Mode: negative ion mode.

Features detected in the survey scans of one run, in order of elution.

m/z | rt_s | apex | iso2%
167.967 | 863 | 8.8e0 | -
118.921 | 864 | 2.0e1 | -
713.153 | 864 | 1.9e1 | -
144.916 | 864 | 1.8e1 | -
101.930 | 864 | 1.2e1 | -
114.929 | 864 | 1.2e1 | -
161.887 | 866 | 2.9e1 | -
182.928 | 866 | 1.7e1 | -
240.856 | 867 | 2.6e1 | -
340.840 | 867 | 2.1e1 | -
241.854 | 869 | 1.5e1 | -
136.884 | 869 | 1.5e1 | -
178.839 | 870 | 1.2e1 | -
113.924 | 872 | 1.6e1 | -
243.852 | 872 | 1.4e1 | -
190.880 | 872 | 1.1e1 | -
199.844 | 872 | 1.0e1 | -
126.902 | 872 | 8.1e0 | -
264.897 | 872 | 6.1e0 | -
118.918 | 873 | 1.8e1 | -
140.896 | 873 | 1.1e1 | -
178.940 | 874 | 1.8e1 | -
256.827 | 874 | 1.5e1 | -
101.926 | 874 | 1.3e1 | -
174.854 | 875 | 2.0e1 | -
143.887 | 875 | 1.0e1 | -
594.133 | 875 | 1.0e1 | -
475.145 | 875 | 6.1e0 | -
549.156 | 876 | 1.7e1 | -
114.928 | 876 | 8.1e0 | -
112.981 | 877 | 2.4e1 | -
262.815 | 877 | 1.6e1 | -
261.804 | 877 | 8.0e0 | -
709.462 | 880 | 2.7e1 | -
279.222 | 880 | 1.9e1 | -
178.842 | 880 | 1.1e1 | -
824.478 | 880 | 6.1e0 | -
161.886 | 881 | 3.0e1 | -
169.871 | 881 | 7.1e0 | -
181.932 | 881 | 6.1e0 | -
